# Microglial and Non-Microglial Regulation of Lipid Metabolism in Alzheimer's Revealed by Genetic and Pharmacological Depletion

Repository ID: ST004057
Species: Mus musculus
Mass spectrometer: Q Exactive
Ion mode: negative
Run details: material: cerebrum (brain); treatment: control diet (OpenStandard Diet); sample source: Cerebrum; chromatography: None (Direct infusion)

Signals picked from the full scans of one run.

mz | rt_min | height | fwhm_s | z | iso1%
812.540 | 0.05 | 3.1e4 | 5 | - | -
786.390 | 0.05 | 3.0e4 | 3 | - | -
976.926 | 0.05 | 3.0e4 | 6 | - | -
822.523 | 0.05 | 2.6e4 | 4 | - | -
797.530 | 0.05 | 2.3e4 | 4 | - | -
693.443 | 0.05 | 2.3e4 | 3 | - | -
818.527 | 0.05 | 2.2e4 | 7 | - | -
941.920 | 0.05 | 2.1e4 | 5 | - | -
909.423 | 0.05 | 1.9e4 | 3 | - | -
744.951 | 0.05 | 1.8e4 | 13 | - | -
760.946 | 0.05 | 1.7e4 | 10 | - | -
582.281 | 0.05 | 1.7e4 | 3 | - | -
771.392 | 0.06 | 3.5e4 | 3 | - | -
748.483 | 0.06 | 3.0e4 | 4 | 2 | 86
721.500 | 0.06 | 2.8e4 | 3 | - | -
977.784 | 0.06 | 2.8e4 | 3 | - | -
813.546 | 0.06 | 2.7e4 | 3 | - | -
820.560 | 0.06 | 2.6e4 | 3 | - | -
827.516 | 0.06 | 2.5e4 | 2 | - | -
766.393 | 0.06 | 2.5e4 | 13 | - | -
641.537 | 0.06 | 2.4e4 | 6 | - | -
594.288 | 0.06 | 2.4e4 | 9 | - | -
809.516 | 0.06 | 2.4e4 | 3 | - | -
845.563 | 0.06 | 2.3e4 | 14 | - | -
717.938 | 0.06 | 2.2e4 | 4 | - | -
861.546 | 0.06 | 2.2e4 | 10 | - | -
803.561 | 0.06 | 2.2e4 | 2 | - | -
594.238 | 0.06 | 2.1e4 | 9 | - | -
803.516 | 0.06 | 2.1e4 | 3 | - | -
794.947 | 0.06 | 1.8e4 | 13 | - | -
781.517 | 0.06 | 1.8e4 | 9 | - | -
901.542 | 0.10 | 2.2e4 | 18 | - | -
750.482 | 0.10 | 1.6e4 | 12 | - | -
997.641 | 0.10 | 1.5e4 | 3 | - | -
732.285 | 0.10 | 1.4e4 | 4 | - | -
986.915 | 0.10 | 1.3e4 | 3 | - | -
905.617 | 0.11 | 2.9e4 | 13 | - | -
881.558 | 0.11 | 2.6e4 | 3 | - | -
762.345 | 0.11 | 2.3e4 | 6 | - | -
958.789 | 0.11 | 2.1e4 | 13 | - | -
920.922 | 0.11 | 2.0e4 | 7 | - | -
576.446 | 0.11 | 2.0e4 | 6 | - | -
863.655 | 0.11 | 1.9e4 | 12 | - | -
768.390 | 0.11 | 1.9e4 | 9 | - | -
893.443 | 0.11 | 1.9e4 | 11 | - | -
725.257 | 0.11 | 1.7e4 | 12 | - | -
591.949 | 0.11 | 1.6e4 | 2 | - | -
789.525 | 0.11 | 1.6e4 | 5 | - | -
603.270 | 0.11 | 1.6e4 | 12 | - | -
854.932 | 0.11 | 1.5e4 | 10 | - | -
635.337 | 0.11 | 1.5e4 | 10 | - | -
766.311 | 0.11 | 1.5e4 | 13 | - | -
779.576 | 0.11 | 1.4e4 | 6 | - | -
595.282 | 0.11 | 1.4e4 | 10 | - | -
595.231 | 0.11 | 1.4e4 | 12 | - | -
659.536 | 0.11 | 1.4e4 | 12 | - | -
794.508 | 0.11 | 1.4e4 | 7 | - | -
595.271 | 0.11 | 1.2e4 | 3 | - | -
776.435 | 0.11 | 1.2e4 | 4 | - | -
796.559 | 0.11 | 9.9e3 | 6 | - | -
826.513 | 0.12 | 3.5e4 | 10 | - | -
802.512 | 0.12 | 3.0e4 | 10 | - | -
724.447 | 0.12 | 2.7e4 | 14 | - | -
766.567 | 0.12 | 1.8e4 | 10 | - | -
797.438 | 0.12 | 1.6e4 | 10 | - | -
705.432 | 0.12 | 1.6e4 | 6 | - | -
654.945 | 0.12 | 1.5e4 | 11 | - | -
749.247 | 0.12 | 1.5e4 | 4 | - | -
766.513 | 0.12 | 1.5e4 | 10 | - | -
554.952 | 0.12 | 1.2e4 | 4 | - | -
648.432 | 0.12 | 1.1e4 | 5 | - | -
665.349 | 0.13 | 2.5e4 | 10 | - | -
842.545 | 0.13 | 2.0e4 | 6 | - | -
604.252 | 0.13 | 1.9e4 | 13 | - | -
798.482 | 0.13 | 1.7e4 | 12 | - | -
848.634 | 0.13 | 1.7e4 | 12 | - | -
723.514 | 0.13 | 1.5e4 | 11 | - | -
824.498 | 0.13 | 1.5e4 | 4 | - | -
682.475 | 0.13 | 1.5e4 | 6 | - | -
820.930 | 0.13 | 1.5e4 | 12 | - | -
552.271 | 0.13 | 1.5e4 | 10 | - | -
658.442 | 0.13 | 1.4e4 | 4 | - | -
770.392 | 0.13 | 1.3e4 | 4 | - | -
629.489 | 0.13 | 1.3e4 | 4 | - | -
954.924 | 0.13 | 1.3e4 | 10 | - | -
784.503 | 0.13 | 1.2e4 | 9 | - | -
742.379 | 0.13 | 1.2e4 | 10 | - | -
782.488 | 0.13 | 1.2e4 | 8 | - | -
767.396 | 0.13 | 1.1e4 | 8 | - | -
876.585 | 0.13 | 9.8e3 | 5 | - | -
712.438 | 0.14 | 2.2e4 | 9 | - | -
636.231 | 0.14 | 1.9e4 | 9 | - | -
895.334 | 0.14 | 1.6e4 | 10 | - | -
627.452 | 0.14 | 1.4e4 | 4 | - | -
638.228 | 0.14 | 1.4e4 | 8 | - | -
971.765 | 0.14 | 1.4e4 | 10 | - | -
807.532 | 0.14 | 1.4e4 | 9 | - | -
863.430 | 0.14 | 1.3e4 | 9 | - | -
602.251 | 0.14 | 1.3e4 | 8 | - | -
745.555 | 0.14 | 1.1e4 | 3 | - | -
724.265 | 0.15 | 1.7e4 | 12 | - | -
744.432 | 0.15 | 1.7e4 | 8 | - | -
892.485 | 0.15 | 1.4e4 | 7 | - | -
615.193 | 0.15 | 1.4e4 | 10 | 3 | 91
714.370 | 0.15 | 1.3e4 | 13 | - | -
828.511 | 0.15 | 9.9e3 | 9 | - | -
748.483 | 0.16 | 1.6e4 | 8 | - | -
736.985 | 0.17 | 1.6e4 | 9 | - | -
846.556 | 0.17 | 1.2e4 | 5 | - | -
893.534 | 0.17 | 1.1e4 | 8 | - | -
837.580 | 0.17 | 1.0e4 | 4 | - | -
841.499 | 0.17 | 1.2e4 | 8 | - | -
747.476 | 0.17 | 8.6e3 | 5 | - | -
625.941 | 0.18 | 2.0e4 | 6 | - | -
760.484 | 0.18 | 1.7e4 | 8 | - | -
580.279 | 0.19 | 1.9e4 | 10 | - | -
923.452 | 0.19 | 9.1e3 | 6 | - | -
660.446 | 0.22 | 1.1e4 | 5 | - | -
608.317 | 0.22 | 1.0e4 | 19 | - | -
659.276 | 0.22 | 9.9e3 | 6 | - | -
585.362 | 0.22 | 9.6e3 | 4 | - | -
582.279 | 0.22 | 9.2e3 | 5 | - | -
632.327 | 0.22 | 8.8e3 | 8 | - | -
658.442 | 0.22 | 8.3e3 | 4 | 2 | 115
724.430 | 0.23 | 2.3e4 | 12 | - | -
706.456 | 0.23 | 1.5e4 | 5 | - | -
740.424 | 0.23 | 1.4e4 | 33 | - | -
627.452 | 0.23 | 1.4e4 | 5 | - | -
921.847 | 0.23 | 1.3e4 | 8 | - | -
787.566 | 0.23 | 1.2e4 | 6 | - | -
866.566 | 0.23 | 1.1e4 | 4 | - | -
786.390 | 0.23 | 1.1e4 | 5 | - | -
801.544 | 0.23 | 1.0e4 | 4 | - | -
557.249 | 0.23 | 1.0e4 | 5 | - | -
692.529 | 0.23 | 1.0e4 | 5 | - | -
834.484 | 0.23 | 9.9e3 | 3 | - | -
826.455 | 0.23 | 9.3e3 | 4 | - | -
887.608 | 0.23 | 9.2e3 | 4 | - | -
674.555 | 0.23 | 8.7e3 | 5 | - | -
557.332 | 0.23 | 8.7e3 | 4 | - | -
789.525 | 0.23 | 8.4e3 | 4 | - | -
868.948 | 0.23 | 1.3e4 | 4 | - | -
910.935 | 0.23 | 1.3e4 | 9 | - | -
754.938 | 0.23 | 1.3e4 | 11 | - | -
620.417 | 0.23 | 1.2e4 | 8 | - | -
788.972 | 0.23 | 1.1e4 | 8 | - | -
717.938 | 0.23 | 1.0e4 | 4 | - | -
926.426 | 0.23 | 9.1e3 | 4 | - | -
938.830 | 0.24 | 1.6e4 | 12 | - | -
810.942 | 0.24 | 1.2e4 | 6 | - | -
724.483 | 0.24 | 1.1e4 | 3 | - | -
776.940 | 0.24 | 1.1e4 | 7 | - | -
771.390 | 0.25 | 7.0e3 | 8 | - | -
850.521 | 0.27 | 2.4e4 | 43 | 1 | 65
804.536 | 0.27 | 1.7e4 | 32 | - | -
917.536 | 0.27 | 1.2e4 | 35 | - | -
866.518 | 0.28 | 1.4e4 | 29 | 1 | 76
732.285 | 0.28 | 5.9e3 | 27 | - | -
640.290 | 0.29 | 5.4e3 | 18 | - | -
696.263 | 0.29 | 5.3e3 | 8 | - | -
670.347 | 0.29 | 4.2e3 | 6 | - | -
566.236 | 0.29 | 3.4e3 | 2 | - | -
805.540 | 0.30 | 8.5e3 | 29 | - | -
898.504 | 0.30 | 7.0e3 | 27 | - | -
892.615 | 0.30 | 4.8e3 | 13 | - | -
747.476 | 0.31 | 4.6e3 | 11 | - | -
647.347 | 0.32 | 4.7e3 | 11 | - | -
603.388 | 0.32 | 3.7e3 | 4 | - | -
706.391 | 0.32 | 3.2e3 | 4 | - | -
693.443 | 0.33 | 4.7e3 | 4 | - | -
733.278 | 0.33 | 4.7e3 | 5 | - | -
573.274 | 0.33 | 4.5e3 | 5 | - | -
772.484 | 0.34 | 5.3e3 | 17 | - | -
784.985 | 0.34 | 4.2e3 | 3 | - | -
692.411 | 0.37 | 1.2e4 | 32 | - | -
765.431 | 0.37 | 3.6e3 | 5 | - | -
899.527 | 0.41 | 5.4e3 | 10 | - | -
773.992 | 0.42 | 6.2e3 | 4 | - | -
705.433 | 0.42 | 5.7e3 | 6 | - | -
866.566 | 0.42 | 4.9e3 | 5 | - | -
807.547 | 0.42 | 4.6e3 | 10 | - | -
934.939 | 0.42 | 4.5e3 | 9 | - | -
856.927 | 0.42 | 4.3e3 | 4 | - | -
595.271 | 0.42 | 3.8e3 | 6 | - | -
841.499 | 0.43 | 7.3e3 | 8 | - | -
721.500 | 0.43 | 6.5e3 | 21 | - | -
824.573 | 0.43 | 6.0e3 | 14 | - | -
724.985 | 0.43 | 5.7e3 | 21 | - | -
691.942 | 0.43 | 5.4e3 | 10 | - | -
594.288 | 0.43 | 4.7e3 | 13 | - | -
848.634 | 0.43 | 4.7e3 | 19 | - | -
685.500 | 0.43 | 4.4e3 | 6 | - | -
794.508 | 0.44 | 7.5e3 | 24 | - | -
566.951 | 0.44 | 5.2e3 | 7 | - | -
794.566 | 0.44 | 5.1e3 | 21 | - | -
585.361 | 0.44 | 4.7e3 | 4 | - | -
636.349 | 0.44 | 4.4e3 | 16 | - | -
894.444 | 0.44 | 4.4e3 | 5 | - | -
739.169 | 0.44 | 4.3e3 | 5 | - | -
873.510 | 0.44 | 4.9e3 | 8 | - | -
944.802 | 0.44 | 4.9e3 | 8 | - | -
747.977 | 0.45 | 6.1e3 | 20 | - | -
726.499 | 0.45 | 5.3e3 | 10 | - | -
682.356 | 0.45 | 4.2e3 | 8 | - | -
834.484 | 0.45 | 4.1e3 | 5 | - | -
827.452 | 0.45 | 4.1e3 | 9 | - | -
743.540 | 0.45 | 3.9e3 | 5 | - | -
842.545 | 0.46 | 6.9e3 | 7 | - | -
802.310 | 0.46 | 6.3e3 | 14 | - | -
803.518 | 0.46 | 5.6e3 | 14 | - | -
861.546 | 0.46 | 5.4e3 | 20 | - | -
923.452 | 0.46 | 5.3e3 | 5 | - | -
754.572 | 0.46 | 5.0e3 | 5 | - | -
835.563 | 0.46 | 4.2e3 | 3 | - | -
773.490 | 0.47 | 5.8e3 | 10 | - | -
798.533 | 0.47 | 4.9e3 | 4 | - | -
784.484 | 0.47 | 4.0e3 | 8 | - | -
727.507 | 0.48 | 6.0e3 | 14 | - | -
876.620 | 0.48 | 5.3e3 | 9 | - | -
789.525 | 0.48 | 5.2e3 | 6 | - | -
818.530 | 0.48 | 4.3e3 | 6 | - | -
629.372 | 0.48 | 4.2e3 | 3 | - | -
658.947 | 0.48 | 3.9e3 | 4 | - | -
579.408 | 0.49 | 4.3e3 | 3 | - | -
678.401 | 0.49 | 4.1e3 | 13 | - | -
790.550 | 0.51 | 7.9e3 | 8 | - | -
792.952 | 0.51 | 4.7e3 | 4 | - | -
933.531 | 0.52 | 6.3e3 | 26 | - | -
890.929 | 0.53 | 4.7e3 | 3 | - | -
858.943 | 0.53 | 3.9e3 | 5 | - | -
766.311 | 0.54 | 5.5e3 | 15 | - | -
566.236 | 0.54 | 5.3e3 | 12 | - | -
944.802 | 0.54 | 5.3e3 | 3 | - | -
641.946 | 0.54 | 5.1e3 | 4 | - | -
557.332 | 0.54 | 4.8e3 | 17 | - | -
818.581 | 0.54 | 4.5e3 | 10 | - | -
598.495 | 0.54 | 4.3e3 | 3 | - | -
732.406 | 0.54 | 3.7e3 | 3 | - | -
597.426 | 0.54 | 3.4e3 | 4 | - | -
842.587 | 0.55 | 4.9e3 | 10 | - | -
749.247 | 0.55 | 4.6e3 | 8 | - | -
892.614 | 0.55 | 4.3e3 | 6 | - | -
640.237 | 0.55 | 4.3e3 | 4 | - | -
692.529 | 0.56 | 4.0e3 | 6 | - | -
937.381 | 0.56 | 3.8e3 | 5 | - | -
854.494 | 0.57 | 4.6e3 | 10 | - | -
852.527 | 0.57 | 4.1e3 | 3 | - | -
827.452 | 0.57 | 4.0e3 | 5 | - | -
899.526 | 0.58 | 4.4e3 | 5 | - | -
940.826 | 0.58 | 3.4e3 | 4 | - | -
734.386 | 0.58 | 4.0e3 | 6 | - | -
629.372 | 0.58 | 3.8e3 | 4 | - | -
908.941 | 0.59 | 5.5e3 | 17 | - | -
770.503 | 0.59 | 4.7e3 | 11 | - | -
741.427 | 0.60 | 4.8e3 | 6 | - | -
772.985 | 0.61 | 5.5e3 | 8 | - | -
654.323 | 0.61 | 4.9e3 | 27 | - | -
996.971 | 0.61 | 4.9e3 | 4 | - | -
724.366 | 0.61 | 4.3e3 | 4 | - | -
585.362 | 0.61 | 3.9e3 | 7 | - | -
727.001 | 0.62 | 5.5e3 | 5 | - | -
863.430 | 0.62 | 4.3e3 | 5 | - | -
974.828 | 0.64 | 6.2e3 | 20 | - | -
813.546 | 0.64 | 5.5e3 | 5 | - | -
892.947 | 0.64 | 5.3e3 | 13 | - | -
842.544 | 0.64 | 5.2e3 | 5 | - | -
640.237 | 0.64 | 4.4e3 | 6 | - | -
694.428 | 0.64 | 6.4e3 | 14 | - | -
780.528 | 0.64 | 5.4e3 | 5 | - | -
958.938 | 0.64 | 4.1e3 | 4 | - | -
639.320 | 0.67 | 4.5e3 | 2 | - | -
920.611 | 0.67 | 4.4e3 | 7 | - | -
742.955 | 0.68 | 5.2e3 | 5 | - | -
840.952 | 0.69 | 6.0e3 | 3 | - | -
590.968 | 0.70 | 3.9e3 | 6 | - | -
676.418 | 0.70 | 3.8e3 | 4 | - | -
606.887 | 0.71 | 4.4e3 | 7 | - | -
921.927 | 0.71 | 4.5e3 | 3 | - | -
886.919 | 0.72 | 6.4e3 | 5 | - | -
668.961 | 0.72 | 6.1e3 | 5 | - | -
770.934 | 0.72 | 5.0e3 | 4 | - | -
804.935 | 0.72 | 4.8e3 | 2 | - | -
631.382 | 0.77 | 3.6e4 | 3 | - | -
649.385 | 0.77 | 3.6e4 | 3 | - | -
786.563 | 0.77 | 3.6e4 | 3 | - | -
961.885 | 0.77 | 3.5e4 | 3 | - | -
758.531 | 0.77 | 3.5e4 | 3 | - | -
638.293 | 0.77 | 3.4e4 | 3 | - | -
788.973 | 0.77 | 3.4e4 | 3 | - | -
681.471 | 0.77 | 3.4e4 | 3 | - | -
677.447 | 0.77 | 3.4e4 | 3 | - | -
764.521 | 0.77 | 3.4e4 | 2 | - | -
777.511 | 0.77 | 3.4e4 | 3 | - | -
814.558 | 0.77 | 3.4e4 | 3 | - | -
572.959 | 0.77 | 3.4e4 | 3 | - | -
844.944 | 0.77 | 3.3e4 | 3 | - | -
723.494 | 0.77 | 3.3e4 | 2 | - | -
719.397 | 0.77 | 3.3e4 | 3 | - | -
770.525 | 0.77 | 3.3e4 | 3 | - | -
830.532 | 0.77 | 3.3e4 | 3 | - | -
917.925 | 0.77 | 3.3e4 | 3 | - | -
749.993 | 0.77 | 3.3e4 | 3 | 2 | 78
691.525 | 0.77 | 3.2e4 | 3 | - | -
804.573 | 0.77 | 3.2e4 | 2 | - | -
770.950 | 0.77 | 3.2e4 | 3 | - | -
797.529 | 0.77 | 3.2e4 | 3 | - | -
957.786 | 0.77 | 3.2e4 | 3 | - | -
705.454 | 0.77 | 3.2e4 | 3 | - | -
761.993 | 0.77 | 3.1e4 | 4 | - | -
996.972 | 0.77 | 3.1e4 | 3 | - | -
706.937 | 0.77 | 3.1e4 | 3 | - | -
860.432 | 0.77 | 3.0e4 | 3 | - | -
639.234 | 0.77 | 2.9e4 | 3 | - | -
553.184 | 0.77 | 2.9e4 | 2 | - | -
638.950 | 0.77 | 2.9e4 | 3 | - | -
670.957 | 0.77 | 2.9e4 | 3 | - | -
852.573 | 0.77 | 2.9e4 | 2 | - | -
836.941 | 0.77 | 2.8e4 | 2 | - | -
905.618 | 0.77 | 2.8e4 | 3 | - | -
606.962 | 0.77 | 2.8e4 | 3 | - | -
553.967 | 0.77 | 2.8e4 | 3 | - | -
575.442 | 0.77 | 2.8e4 | 3 | - | -
765.565 | 0.77 | 2.7e4 | 2 | - | -
924.932 | 0.77 | 2.6e4 | 3 | - | -
632.328 | 0.77 | 2.6e4 | 3 | - | -
836.574 | 0.77 | 2.6e4 | 3 | - | -
604.965 | 0.77 | 2.6e4 | 3 | - | -
862.651 | 0.77 | 2.5e4 | 2 | - | -
796.510 | 0.77 | 2.5e4 | 2 | - | -
556.965 | 0.77 | 2.5e4 | 3 | - | -
740.959 | 0.77 | 2.5e4 | 3 | - | -
653.306 | 0.77 | 2.4e4 | 3 | - | -
802.956 | 0.77 | 2.3e4 | 3 | - | -
790.956 | 0.77 | 2.3e4 | 3 | - | -
940.946 | 0.77 | 2.2e4 | 3 | - | -
840.952 | 0.77 | 2.2e4 | 3 | - | -
738.501 | 0.78 | 3.6e4 | 3 | 2 | 72
934.940 | 0.78 | 3.4e4 | 3 | - | -
585.451 | 0.78 | 3.2e4 | 3 | - | -
788.942 | 0.78 | 3.2e4 | 3 | - | -
890.949 | 0.78 | 3.0e4 | 3 | - | -
620.943 | 0.78 | 3.0e4 | 3 | - | -
646.953 | 0.78 | 2.9e4 | 3 | - | -
733.933 | 0.78 | 2.8e4 | 3 | - | -
880.942 | 0.78 | 2.8e4 | 4 | - | -
742.537 | 0.78 | 2.7e4 | 3 | - | -
753.954 | 0.78 | 2.6e4 | 3 | - | -
711.901 | 0.78 | 2.6e4 | 4 | - | -
587.305 | 0.78 | 2.6e4 | 2 | - | -
983.810 | 0.78 | 2.6e4 | 3 | - | -
653.961 | 0.78 | 2.5e4 | 4 | - | -
604.948 | 0.78 | 2.4e4 | 3 | - | -
704.942 | 0.78 | 2.4e4 | 3 | - | -
860.635 | 0.78 | 2.3e4 | 3 | - | -
568.450 | 0.78 | 2.3e4 | 3 | - | -
649.277 | 0.78 | 2.6e4 | 3 | - | -
617.544 | 0.83 | 7.1e2 | 6 | - | -
617.565 | 0.83 | 6.9e2 | 3 | - | -
617.525 | 0.84 | 1.1e3 | 6 | - | -
617.535 | 0.84 | 9.3e2 | 7 | - | -
617.554 | 0.85 | 6.8e2 | 7 | - | -
617.498 | 0.85 | 6.9e2 | 10 | - | -
617.476 | 0.86 | 6.6e2 | 8 | - | -
617.515 | 0.86 | 6.4e2 | 10 | - | -
617.490 | 0.87 | 6.8e2 | 6 | - | -
617.435 | 0.87 | 6.8e2 | 7 | - | -
617.505 | 0.87 | 6.4e2 | 8 | - | -
617.466 | 0.90 | 6.9e2 | 8 | - | -
617.481 | 0.90 | 5.7e2 | 6 | - | -
617.455 | 0.91 | 7.4e2 | 8 | - | -
617.445 | 0.91 | 7.1e2 | 8 | - | -
617.375 | 0.93 | 6.2e2 | 3 | - | -
617.426 | 0.97 | 6.2e2 | 7 | - | -
705.288 | 0.99 | 3.2e4 | 5 | - | -
661.262 | 0.99 | 3.1e4 | 2 | - | -
755.513 | 1.00 | 3.3e4 | 2 | - | -
842.949 | 1.00 | 3.3e4 | 7 | - | -
595.238 | 1.00 | 3.0e4 | 3 | - | -
892.947 | 1.00 | 2.5e4 | 4 | - | -
595.320 | 1.00 | 2.5e4 | 4 | - | -
641.255 | 1.00 | 2.5e4 | 7 | - | -
808.947 | 1.00 | 2.2e4 | 6 | - | -
674.967 | 1.00 | 2.1e4 | 5 | - | -
705.352 | 1.01 | 3.4e4 | 3 | - | -
679.221 | 1.01 | 3.3e4 | 2 | - | -
641.295 | 1.01 | 2.9e4 | 3 | - | -
692.958 | 1.01 | 2.8e4 | 5 | - | -
639.263 | 1.01 | 2.7e4 | 3 | - | -
553.203 | 1.01 | 2.6e4 | 4 | - | -
736.948 | 1.01 | 2.4e4 | 7 | - | -
904.926 | 1.01 | 2.3e4 | 8 | - | -
738.944 | 1.01 | 2.2e4 | 6 | - | -
940.947 | 1.01 | 1.9e4 | 3 | - | -
752.959 | 1.01 | 1.7e4 | 7 | - | -
771.375 | 1.02 | 3.5e4 | 2 | - | -
823.451 | 1.02 | 3.4e4 | 3 | - | -
751.336 | 1.02 | 3.4e4 | 3 | - | -
815.401 | 1.02 | 3.4e4 | 3 | - | -
638.950 | 1.02 | 2.6e4 | 7 | - | -
686.951 | 1.02 | 2.1e4 | 7 | - | -
